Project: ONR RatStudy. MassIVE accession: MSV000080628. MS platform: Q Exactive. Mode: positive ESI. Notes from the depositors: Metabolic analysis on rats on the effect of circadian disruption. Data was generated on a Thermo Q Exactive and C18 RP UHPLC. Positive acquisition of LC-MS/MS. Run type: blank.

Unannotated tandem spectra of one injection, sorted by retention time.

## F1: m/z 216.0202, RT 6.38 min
111.0441(21) | 148.9772(27) | 150.9654(17) | 150.9755(20) | 151.9379(13) | 152.9645(23) | 155.0703(40) | 162.9931(9) | 164.9819(10) | 164.9914(14) | 166.9814(12) | 173.0809(34) | 193.0033(100) | 216.0198(10)

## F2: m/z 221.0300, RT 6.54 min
84.9600(6) | 111.9684(10) | 119.0492(16) | 135.0442(7) | 139.9633(11) | 154.0290(12) | 156.9719(6) | 157.9740(13) | 163.0390(9) | 174.9850(57) | 178.1227(15) | 198.0007(27) | 198.0185(100) | 199.0221(6)

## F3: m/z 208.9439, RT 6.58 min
84.9598(100) | 102.9703(18) | 120.9808(6) | 123.9736(5) | 125.9863(16) | 143.9969(36) | 149.0599(4) | 162.0075(3) | 174.9851(4) | 184.9693(17) | 203.9383(3)

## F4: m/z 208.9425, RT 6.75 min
84.9599(100) | 102.9704(19) | 121.1012(6) | 123.9736(9) | 125.9863(17) | 139.9767(7) | 143.9969(36) | 149.0603(10) | 163.1120(7) | 174.9851(18) | 184.9694(74) | 185.9712(8) | 186.9647(16) | 203.9386(21)

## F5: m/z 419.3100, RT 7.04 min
84.9598(7) | 85.1014(43) | 149.0233(100) | 211.8271(6) | 232.9286(11) | 248.9004(23) | 250.9373(6) | 266.9095(19) | 315.8858(6) | 377.8485(7)

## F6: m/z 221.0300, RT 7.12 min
111.9684(6) | 119.0492(14) | 139.9634(6) | 154.0288(10) | 161.0964(6) | 163.0389(8) | 163.0757(6) | 174.9850(31) | 175.1123(6) | 178.1225(16) | 198.0008(14) | 198.0184(100) | 199.0219(7) | 203.1062(5)

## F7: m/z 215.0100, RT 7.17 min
90.9477(10) | 148.9773(66) | 149.9411(19) | 149.9611(26) | 150.9753(10) | 151.9378(10) | 162.9929(11) | 164.9834(39) | 164.9930(10) | 167.9719(12) | 172.9768(13) | 172.9884(19) | 193.0034(100) | 215.0099(45)

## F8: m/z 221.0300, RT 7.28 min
111.9683(7) | 119.0492(14) | 139.9631(6) | 154.0288(9) | 157.9735(4) | 161.0961(5) | 163.0390(10) | 163.0753(4) | 174.9849(27) | 175.1116(5) | 178.1226(13) | 198.0008(14) | 198.0183(100) | 199.0213(7)

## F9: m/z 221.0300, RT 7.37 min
111.9684(8) | 119.0492(13) | 139.9633(6) | 154.0290(9) | 156.9704(4) | 157.9744(6) | 163.0391(8) | 163.0757(4) | 174.9850(27) | 175.1111(4) | 178.1227(14) | 198.0008(16) | 198.0183(100) | 199.0212(6)

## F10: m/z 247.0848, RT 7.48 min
124.0870(56) | 125.0188(7) | 131.0379(11) | 149.0486(34) | 167.0597(8) | 175.0642(49) | 193.0748(44) | 198.0186(25) | 201.9322(11) | 219.0906(96) | 220.0936(9) | 224.9276(100) | 237.1012(21) | 247.0850(50)

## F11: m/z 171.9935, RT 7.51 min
89.9399(5) | 97.0077(4) | 107.9504(6) | 109.9587(5) | 122.0193(20) | 125.9610(7) | 130.9664(19) | 132.0035(9) | 148.0185(4) | 148.9772(100) | 149.9406(5) | 149.9801(4) | 150.0142(39) | 171.9931(6)

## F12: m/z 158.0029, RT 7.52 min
78.9972(9) | 88.9685(7) | 90.9477(8) | 97.0077(35) | 106.9920(45) | 107.9504(6) | 115.9641(9) | 125.0025(100) | 125.9610(8) | 128.9507(37) | 135.9454(19) | 135.9818(10) | 146.9613(26) | 153.9559(14)

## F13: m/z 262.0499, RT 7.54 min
90.9478(9) | 105.0337(8) | 116.9634(10) | 147.0103(14) | 175.9771(8) | 189.0213(14) | 191.0365(59) | 192.0080(7) | 210.0187(8) | 217.0524(38) | 232.0396(15) | 235.0628(100) | 237.9092(24) | 239.9080(19)

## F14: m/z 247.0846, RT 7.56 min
123.9642(9) | 124.0870(71) | 131.0378(8) | 149.0486(18) | 175.0641(27) | 183.9221(6) | 193.0746(25) | 198.0184(28) | 201.9324(12) | 219.0905(57) | 223.8605(11) | 224.9276(100) | 237.1014(13) | 247.0846(25)

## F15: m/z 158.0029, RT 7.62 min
78.9972(9) | 88.9685(7) | 90.9477(7) | 97.0076(35) | 106.9919(47) | 115.9641(9) | 121.9661(6) | 125.0025(100) | 125.9610(8) | 128.9507(36) | 135.9453(18) | 135.9816(12) | 146.9613(24) | 153.9559(12)

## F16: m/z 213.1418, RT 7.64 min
129.0479(18) | 131.0271(6) | 131.9297(3) | 145.0428(28) | 148.9684(6) | 148.9776(5) | 149.9406(9) | 149.9604(3) | 162.9928(14) | 179.0998(6) | 195.1311(18) | 196.1337(3) | 197.1103(8) | 213.1418(100)

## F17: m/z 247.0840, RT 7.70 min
121.9659(6) | 123.9644(11) | 124.0870(85) | 149.0486(10) | 175.0640(13) | 193.0746(10) | 198.0185(19) | 201.9317(9) | 206.9172(4) | 219.0904(29) | 222.9319(5) | 223.8607(9) | 224.9276(100) | 247.0837(15)

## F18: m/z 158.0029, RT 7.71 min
78.9972(9) | 88.9685(6) | 90.9477(6) | 97.0077(36) | 106.9920(46) | 115.9641(10) | 121.9662(8) | 125.0025(100) | 125.9610(7) | 128.9507(32) | 135.9454(17) | 135.9817(14) | 146.9613(22) | 153.9559(12)

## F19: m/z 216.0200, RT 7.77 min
111.0441(26) | 129.0697(8) | 148.9774(28) | 150.9654(13) | 150.9756(18) | 151.9378(14) | 152.9646(16) | 155.0704(44) | 164.9824(11) | 164.9918(11) | 166.9814(14) | 173.0810(40) | 193.0035(100) | 216.0199(11)

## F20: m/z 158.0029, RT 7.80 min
78.9972(8) | 88.9685(6) | 97.0076(35) | 106.9919(46) | 115.9641(10) | 117.9595(6) | 121.9661(10) | 125.0025(100) | 125.9610(7) | 128.9507(30) | 135.9454(15) | 135.9816(17) | 146.9613(22) | 153.9559(11)

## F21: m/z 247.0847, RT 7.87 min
123.9644(8) | 124.0870(100) | 125.0908(6) | 148.0870(5) | 149.0483(8) | 175.0641(11) | 193.0751(7) | 198.0187(17) | 201.9323(7) | 219.0905(21) | 223.8609(8) | 224.9276(76) | 237.1017(5) | 247.0844(10)

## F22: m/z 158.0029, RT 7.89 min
78.9972(9) | 90.9477(6) | 97.0076(35) | 106.9919(46) | 115.9640(11) | 117.9595(7) | 121.9661(11) | 125.0025(100) | 125.9609(6) | 128.9507(28) | 135.9454(14) | 135.9817(23) | 146.9613(20) | 153.9559(11)

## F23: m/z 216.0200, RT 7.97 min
111.0441(21) | 148.9772(24) | 150.9654(16) | 150.9755(17) | 151.9377(15) | 152.9646(20) | 155.0704(32) | 162.9928(12) | 164.9817(8) | 164.9913(14) | 166.9816(9) | 173.0809(33) | 193.0033(100) | 216.0203(11)

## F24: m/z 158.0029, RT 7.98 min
78.9972(9) | 88.9685(5) | 97.0076(36) | 106.9919(45) | 115.9641(14) | 117.9595(8) | 121.9661(15) | 125.0025(100) | 125.9610(6) | 128.9507(26) | 135.9454(14) | 135.9817(26) | 146.9613(18) | 153.9559(10)

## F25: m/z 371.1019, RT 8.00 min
89.0597(27) | 91.0574(100) | 101.0597(41) | 111.0439(38) | 124.0872(42) | 129.0546(65) | 133.0860(20) | 147.0652(67) | 268.9783(10) | 285.0098(71) | 286.0093(25) | 303.0210(7) | 355.0700(32) | 356.0700(10)

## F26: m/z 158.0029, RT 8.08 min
78.9972(9) | 90.9477(6) | 97.0077(37) | 106.9920(45) | 115.9641(14) | 117.9595(8) | 121.9662(18) | 125.0025(100) | 125.9610(6) | 128.9507(28) | 135.9454(14) | 135.9817(33) | 146.9613(18) | 153.9559(10)

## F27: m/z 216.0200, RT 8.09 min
111.0441(19) | 132.9551(10) | 148.9772(23) | 150.9655(18) | 150.9757(13) | 151.9377(15) | 152.9644(22) | 155.0703(30) | 162.9928(9) | 164.9913(11) | 166.9813(10) | 173.0809(34) | 193.0034(100) | 216.0194(13)

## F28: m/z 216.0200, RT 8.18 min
111.0441(13) | 132.9552(8) | 134.9538(9) | 148.9773(19) | 150.9658(17) | 150.9759(11) | 151.9379(15) | 152.9646(22) | 155.0703(25) | 162.9929(10) | 164.9932(15) | 173.0809(24) | 193.0033(100) | 216.0198(11)

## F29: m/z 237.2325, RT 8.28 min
109.9588(5) | 153.8601(2) | 153.9486(3) | 171.9590(3) | 172.9770(3) | 183.9128(2) | 189.8810(24) | 191.8793(9) | 191.9716(3) | 212.8971(18) | 213.9226(7) | 214.8952(10) | 214.9884(2) | 237.2326(100)

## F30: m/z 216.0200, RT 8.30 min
111.0441(14) | 132.9551(10) | 134.9538(10) | 148.9772(18) | 150.9657(18) | 150.9759(13) | 151.9377(15) | 152.9644(23) | 155.0704(22) | 162.9927(9) | 164.9912(12) | 173.0809(18) | 193.0033(100) | 216.0197(10)

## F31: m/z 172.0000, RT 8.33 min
99.0032(3) | 122.0192(23) | 130.9664(9) | 132.0035(10) | 148.9772(100) | 149.9405(6) | 149.9816(3) | 150.0141(42)

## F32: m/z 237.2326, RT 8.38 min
109.9587(8) | 153.8599(3) | 153.9485(6) | 171.8707(3) | 171.9593(5) | 172.9769(6) | 177.0908(3) | 189.8811(36) | 191.8793(16) | 191.9722(5) | 212.8973(29) | 213.9230(7) | 214.8955(14) | 237.2327(100)

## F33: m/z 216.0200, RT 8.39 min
111.0442(12) | 132.9551(9) | 134.9537(9) | 148.9772(18) | 150.9659(20) | 150.9760(12) | 151.9378(15) | 152.9645(22) | 155.0704(18) | 162.9929(10) | 164.9936(12) | 173.0810(20) | 193.0033(100) | 216.0196(12)

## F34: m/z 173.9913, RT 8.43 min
90.9033(4) | 99.0033(6) | 113.9637(4) | 122.0193(37) | 131.9297(4) | 132.0036(13) | 132.9647(3) | 148.9772(5) | 149.9406(10) | 149.9817(5) | 150.0143(61) | 150.9754(100) | 151.9376(6) | 173.9916(8)

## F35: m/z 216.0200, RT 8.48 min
111.0442(11) | 132.9551(10) | 134.9538(9) | 148.9773(16) | 150.9660(22) | 150.9760(11) | 151.9377(18) | 152.9645(23) | 155.0704(18) | 162.9928(9) | 164.9934(12) | 173.0810(17) | 193.0034(100) | 216.0196(13)

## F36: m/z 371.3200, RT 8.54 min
83.0494(6) | 89.0600(30) | 91.0576(36) | 101.0598(60) | 111.0441(62) | 124.0870(29) | 129.0546(99) | 133.0855(23) | 147.0651(100) | 268.2632(12) | 285.0091(34) | 306.8698(7) | 325.3294(16) | 355.0699(19)

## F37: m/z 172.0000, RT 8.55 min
99.0033(3) | 122.0192(20) | 130.9665(7) | 131.9297(3) | 132.0036(9) | 148.9773(100) | 149.9405(7) | 149.9815(4) | 150.0142(38)

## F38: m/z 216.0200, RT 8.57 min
111.0441(10) | 132.9551(8) | 134.9538(11) | 148.9772(16) | 150.9659(21) | 150.9760(10) | 151.9377(16) | 152.9645(23) | 155.0703(16) | 162.9928(11) | 164.9930(12) | 173.0810(18) | 193.0033(100) | 216.0197(12)

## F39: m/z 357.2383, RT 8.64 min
171.0142(11) | 271.1289(19) | 272.1305(4) | 339.2284(100) | 340.2303(35) | 341.2074(15) | 342.2098(5) | 357.2387(78)

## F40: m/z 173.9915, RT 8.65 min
90.9033(4) | 99.0033(5) | 113.9637(3) | 122.0193(30) | 131.9298(4) | 132.0036(10) | 132.9647(3) | 148.9773(5) | 149.9405(10) | 149.9818(5) | 150.0143(47) | 150.9754(100) | 151.9376(6) | 173.9915(9)

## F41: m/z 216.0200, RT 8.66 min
111.0440(9) | 132.9552(9) | 134.9540(9) | 148.9772(13) | 150.9657(21) | 150.9758(10) | 151.9378(15) | 152.9645(23) | 155.0703(13) | 162.9927(10) | 164.9931(11) | 173.0810(13) | 193.0033(100) | 216.0195(12)

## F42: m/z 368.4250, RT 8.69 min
81.0701(1) | 89.0595(1) | 101.0597(1) | 214.9861(2) | 232.9964(1) | 248.9908(1) | 309.1515(1) | 324.3260(11) | 327.1879(1) | 368.4253(100)

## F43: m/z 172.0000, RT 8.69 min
122.0193(17) | 130.9665(5) | 132.0036(7) | 148.9773(100) | 149.9405(7) | 149.9816(4) | 150.0142(32)

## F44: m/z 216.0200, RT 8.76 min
111.0441(8) | 132.9551(6) | 134.9537(7) | 148.9773(15) | 150.9658(15) | 150.9759(11) | 151.9377(13) | 152.9644(17) | 155.0704(14) | 162.9929(9) | 164.9927(12) | 173.0810(13) | 193.0033(100) | 216.0196(11)

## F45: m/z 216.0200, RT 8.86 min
132.9552(6) | 134.9538(6) | 148.9771(14) | 150.9657(13) | 150.9758(11) | 151.9377(14) | 152.9644(14) | 155.0703(9) | 162.9929(9) | 164.9925(13) | 173.0809(10) | 193.0034(100) | 194.0063(6) | 216.0195(12)

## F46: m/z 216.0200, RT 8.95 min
111.0440(6) | 134.9539(5) | 148.9772(15) | 150.9658(9) | 150.9758(9) | 151.9377(14) | 152.9646(12) | 155.0704(10) | 162.9929(9) | 164.9927(12) | 173.0809(10) | 193.0034(100) | 194.0062(6) | 216.0197(11)

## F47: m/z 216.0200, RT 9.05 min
111.0439(4) | 148.9771(14) | 150.9656(6) | 150.9757(9) | 151.9378(10) | 152.9642(5) | 155.0702(6) | 160.9772(5) | 162.9927(9) | 164.9928(11) | 173.0808(7) | 193.0032(100) | 194.0064(6) | 216.0195(11)

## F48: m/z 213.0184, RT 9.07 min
121.9580(8) | 129.0478(7) | 130.9582(17) | 131.9298(34) | 145.0428(13) | 148.9684(27) | 148.9774(42) | 149.9405(83) | 162.9928(100) | 163.9862(8) | 172.9567(7) | 191.0238(27) | 195.1322(6) | 213.0196(59)

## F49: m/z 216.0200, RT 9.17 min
80.9480(4) | 111.0441(5) | 148.9771(16) | 150.9758(11) | 151.9382(8) | 155.0701(8) | 160.9772(6) | 162.9927(11) | 164.9926(12) | 166.9813(4) | 173.0811(7) | 193.0033(100) | 194.0064(6) | 216.0196(12)

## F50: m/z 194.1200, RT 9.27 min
89.0599(19) | 107.9599(21) | 108.9611(5) | 109.9587(23) | 123.9643(5) | 133.0861(5) | 135.0441(45) | 136.0474(5) | 138.0661(5) | 151.9499(6) | 153.9485(4) | 169.9602(4) | 171.9590(5) | 194.1176(100)

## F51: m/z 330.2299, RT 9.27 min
98.9842(8) | 124.0871(13) | 153.0037(12) | 155.0192(17) | 165.1136(13) | 171.0141(100) | 172.0135(11) | 207.1242(21) | 221.1022(6) | 223.1182(11) | 239.1131(41) | 240.1138(7) | 307.2114(26) | 308.2137(7)

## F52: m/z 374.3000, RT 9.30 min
90.9768(5) | 101.0599(9) | 105.9538(5) | 111.0442(11) | 121.9662(12) | 123.9644(53) | 129.0548(12) | 144.9821(7) | 146.9804(26) | 147.0656(10) | 164.9673(14) | 207.0266(5) | 233.1151(6) | 374.3033(100)

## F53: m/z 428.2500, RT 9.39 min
87.0442(5) | 91.0543(20) | 103.9556(11) | 121.9662(100) | 144.9822(55) | 162.9692(23) | 162.9818(5) | 180.9920(4) | 191.0131(4) | 205.0285(10) | 219.0446(8) | 233.0598(7) | 247.0756(5) | 287.1791(11)

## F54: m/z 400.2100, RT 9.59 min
89.0599(9) | 103.9556(10) | 121.9663(100) | 133.0860(6) | 144.9823(51) | 162.9692(26) | 162.9819(4) | 176.9969(4) | 180.9925(4) | 205.0286(12) | 219.0444(9) | 233.0601(7) | 247.0756(4) | 259.1479(11)

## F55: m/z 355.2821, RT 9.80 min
82.9449(17) | 90.9768(50) | 135.0029(11) | 158.9643(17) | 162.9936(9) | 193.0031(11) | 228.9097(39) | 272.9373(9) | 308.8440(13) | 308.8993(36) | 309.8993(9) | 313.1688(11) | 333.9794(21) | 355.2822(100)

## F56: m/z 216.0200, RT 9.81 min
80.9480(4) | 148.9772(11) | 150.9753(4) | 160.9772(6) | 162.9928(11) | 164.9910(14) | 193.0035(100) | 194.0069(6) | 216.0197(12)

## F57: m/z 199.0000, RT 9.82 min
130.9662(4) | 148.9771(100) | 149.9813(3) | 171.9930(4) | 177.0084(14) | 199.0038(46)

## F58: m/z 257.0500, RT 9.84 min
80.9480(5) | 148.9771(8) | 150.9753(15) | 151.1233(5) | 162.9928(100) | 193.0035(76) | 206.0176(17) | 207.0193(6) | 213.0197(22) | 216.0197(5) | 225.0199(8) | 233.0361(5) | 233.0711(26) | 235.0692(19)

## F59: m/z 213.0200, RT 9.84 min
148.9771(28) | 162.9927(100) | 163.9976(4) | 186.0086(4) | 191.0237(17) | 213.0195(59)

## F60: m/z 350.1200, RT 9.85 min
121.9663(4) | 227.0354(6) | 228.0192(5) | 229.0146(7) | 268.0615(100) | 268.9516(14) | 269.0645(13) | 291.9684(3) | 309.0876(31) | 310.0924(5) | 326.9587(3)

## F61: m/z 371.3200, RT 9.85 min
80.9481(7) | 83.0494(8) | 89.0598(7) | 90.9766(18) | 101.0598(64) | 111.0441(68) | 112.0475(5) | 129.0546(96) | 130.0578(7) | 133.0858(5) | 147.0652(100) | 148.0688(6) | 322.9593(6) | 325.3285(5)

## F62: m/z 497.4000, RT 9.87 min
85.1015(2) | 90.9767(2) | 153.0034(7) | 155.0191(9) | 171.0140(50) | 223.1185(2) | 239.1129(8) | 391.3057(4) | 475.3995(9) | 497.3997(100)

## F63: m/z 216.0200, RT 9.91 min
80.9480(5) | 133.9291(14) | 148.9772(16) | 150.9756(14) | 151.9396(34) | 155.0704(5) | 160.9771(5) | 162.9929(10) | 164.9917(27) | 173.0809(5) | 174.9557(4) | 193.0033(100) | 194.0061(5) | 216.0196(14)

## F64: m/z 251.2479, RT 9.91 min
95.0855(1) | 104.1068(2) | 152.0466(2) | 155.9744(2) | 160.9900(5) | 184.0061(6) | 185.0136(3) | 187.9771(2) | 205.9878(29) | 210.9919(1) | 227.9254(2) | 229.0032(15) | 251.2480(100)

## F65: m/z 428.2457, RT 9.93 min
83.0857(14) | 103.9554(9) | 111.0801(6) | 121.9661(100) | 144.9821(56) | 157.0856(6) | 162.9693(24) | 162.9815(3) | 175.0968(13) | 205.0280(13) | 219.0441(10) | 233.0595(6) | 247.0750(6) | 287.1795(15)

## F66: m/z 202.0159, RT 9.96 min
111.9684(42) | 113.9637(13) | 115.9794(16) | 116.9634(44) | 129.9790(16) | 131.9743(55) | 132.9582(11) | 134.9739(40) | 149.9849(23) | 159.9693(21) | 160.9896(12) | 176.9846(14) | 177.9796(16) | 179.0001(100)

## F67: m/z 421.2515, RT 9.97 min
248.9002(5) | 335.1675(18) | 337.1823(26) | 338.1857(4) | 339.1980(19) | 352.7951(5) | 355.1925(15) | 357.2086(100) | 358.2122(28) | 375.2197(38) | 376.2232(8) | 380.2259(8)

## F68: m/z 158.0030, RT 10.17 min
78.9972(9) | 97.0077(37) | 106.9920(45) | 115.9641(25) | 117.9596(15) | 121.9662(12) | 125.0026(100) | 128.9508(23) | 133.9746(9) | 135.9455(11) | 135.9704(6) | 135.9818(24) | 146.9614(16) | 153.9560(8)

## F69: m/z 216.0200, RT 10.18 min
111.0441(18) | 123.9549(13) | 132.9551(22) | 134.9539(23) | 148.9773(22) | 150.9655(52) | 150.9758(12) | 151.9378(27) | 151.9669(13) | 152.9645(56) | 155.0703(25) | 173.0810(24) | 193.0034(100) | 216.0195(12)

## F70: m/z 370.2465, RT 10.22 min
91.0575(10) | 101.0597(6) | 111.0440(9) | 124.0870(100) | 125.0904(7) | 129.0546(11) | 147.0653(12) | 247.1660(5) | 285.0086(9) | 306.8677(3) | 324.3256(3) | 355.0707(5)

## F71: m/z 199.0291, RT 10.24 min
88.9685(15) | 97.0076(15) | 106.9919(52) | 125.0025(100) | 125.9610(9) | 128.9507(79) | 135.9454(26) | 146.9613(51) | 148.9771(34) | 153.9559(16) | 158.0029(54) | 158.9614(29) | 176.0134(31) | 176.9713(11)

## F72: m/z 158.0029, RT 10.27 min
78.9972(9) | 88.9685(4) | 97.0076(36) | 106.9919(46) | 115.9640(6) | 117.9595(4) | 121.9661(4) | 125.0025(100) | 125.9609(4) | 128.9507(18) | 135.9453(9) | 135.9817(6) | 146.9612(12) | 153.9558(6)

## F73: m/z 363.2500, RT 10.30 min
84.9599(12) | 91.9261(3) | 99.1168(4) | 149.0234(100) | 150.0272(10) | 232.9298(4) | 251.0464(4) | 256.8939(6) | 258.8894(5) | 274.9037(4) | 338.9094(3) | 359.7949(3)

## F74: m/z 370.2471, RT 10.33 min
91.0575(15) | 101.0598(6) | 111.0441(6) | 124.0870(100) | 125.0908(6) | 129.0543(9) | 147.0655(10) | 247.1668(5) | 285.0095(13) | 355.0695(10)

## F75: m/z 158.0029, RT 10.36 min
78.9972(10) | 88.9685(6) | 90.9477(6) | 97.0076(35) | 106.9919(48) | 107.9504(5) | 115.9640(5) | 125.0025(100) | 125.9609(7) | 128.9506(31) | 135.9453(15) | 135.9817(5) | 146.9612(22) | 153.9559(11)

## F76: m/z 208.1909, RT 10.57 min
84.9599(100) | 102.9704(19) | 120.9809(7) | 125.9864(18) | 143.9970(40) | 149.0599(3) | 162.0076(4) | 174.9851(4) | 184.9694(16) | 203.9388(3)

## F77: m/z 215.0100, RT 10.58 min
84.9599(12) | 90.9478(24) | 113.9638(16) | 128.9510(13) | 148.9773(59) | 149.9411(24) | 149.9612(49) | 164.9817(38) | 167.9719(28) | 172.9770(32) | 172.9889(16) | 190.9874(12) | 193.0035(100) | 215.0100(38)

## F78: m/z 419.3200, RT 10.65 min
85.1013(44) | 110.9915(5) | 149.0233(100) | 150.0267(10) | 183.8698(4) | 206.9751(5) | 207.9760(9) | 232.9278(16) | 248.9003(8) | 250.9386(9) | 266.9107(18) | 352.8476(7) | 397.8413(5)

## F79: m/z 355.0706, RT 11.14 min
91.0575(100) | 161.0964(44) | 176.1196(19) | 177.0909(27) | 249.1848(58) | 268.9789(21) | 269.8588(9) | 285.0094(71) | 286.0083(19) | 303.8635(20) | 308.9016(9) | 313.8474(52) | 331.8576(34) | 355.0692(55)

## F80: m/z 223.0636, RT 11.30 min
113.9638(99) | 119.0493(24) | 131.9743(38) | 141.9587(86) | 149.0235(50) | 155.9748(100) | 156.9828(38) | 159.9693(89) | 176.9808(24) | 177.9565(69) | 178.1225(25) | 199.9966(27) | 200.0166(85) | 200.9723(94)

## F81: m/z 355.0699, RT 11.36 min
91.0574(100) | 161.0960(40) | 177.0911(26) | 249.1845(69) | 268.9771(10) | 269.8570(10) | 285.0097(78) | 286.0101(18) | 301.8484(7) | 303.8620(20) | 308.8994(21) | 313.8453(51) | 331.8580(39) | 355.0705(59)

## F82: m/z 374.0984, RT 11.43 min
75.0264(5) | 75.0441(4) | 91.0575(100) | 92.0568(13) | 93.0368(16) | 93.0544(24) | 270.9762(11) | 285.0087(22) | 286.0096(10) | 287.0065(64) | 288.0064(19) | 305.0178(13) | 357.0680(44) | 358.0687(17)

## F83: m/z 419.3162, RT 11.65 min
84.9599(8) | 85.1013(64) | 149.0233(100) | 150.0269(9) | 177.9515(6) | 192.9104(12) | 220.9061(10) | 232.9274(10) | 248.9000(31) | 250.2299(6) | 266.9105(29) | 275.1530(6) | 352.8455(10) | 368.9194(6)

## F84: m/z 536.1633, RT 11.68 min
91.0574(19) | 149.0449(17) | 167.0558(37) | 221.0842(6) | 225.0426(14) | 239.0947(17) | 240.0959(4) | 281.0501(12) | 283.0287(6) | 299.0613(100) | 300.0623(30) | 344.9771(13) | 359.0256(5) | 415.0383(5)

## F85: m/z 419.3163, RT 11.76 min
84.9597(7) | 85.1013(60) | 86.1049(5) | 149.0234(100) | 165.8776(5) | 167.0337(7) | 192.9100(10) | 232.9280(19) | 248.9000(22) | 250.9382(9) | 266.9108(22) | 299.0769(5) | 308.8624(5) | 345.1803(5)

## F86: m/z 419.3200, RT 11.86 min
85.1013(64) | 112.0198(5) | 149.0235(100) | 160.8494(5) | 192.9113(6) | 232.9289(8) | 248.8993(27) | 266.9102(10) | 334.2010(5) | 382.6946(5) | 384.8220(6)

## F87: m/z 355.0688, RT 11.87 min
91.0574(100) | 161.0961(50) | 177.0909(27) | 249.1859(55) | 251.8472(21) | 268.9774(7) | 285.0094(77) | 286.0092(21) | 303.0200(16) | 303.8645(10) | 308.9014(8) | 313.8474(44) | 331.8575(39) | 355.0693(51)

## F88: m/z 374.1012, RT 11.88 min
75.0440(4) | 91.0575(100) | 92.0568(8) | 93.0369(14) | 93.0543(22) | 268.9779(4) | 270.9766(15) | 285.0087(19) | 286.0083(14) | 287.0066(54) | 288.0067(16) | 305.0170(11) | 357.0689(45) | 358.0690(13)

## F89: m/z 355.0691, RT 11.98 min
91.0575(100) | 161.0960(52) | 176.1196(7) | 177.0913(23) | 249.1848(76) | 251.8467(9) | 268.9780(12) | 269.8579(10) | 285.0087(72) | 286.0094(24) | 303.8630(24) | 313.8471(54) | 331.8579(46) | 355.0707(63)

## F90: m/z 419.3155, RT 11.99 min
84.9595(9) | 85.1013(59) | 89.0850(5) | 149.0236(100) | 150.0267(8) | 191.0283(7) | 192.9109(8) | 220.9067(8) | 232.9284(13) | 237.7602(6) | 248.9008(32) | 266.9106(32)
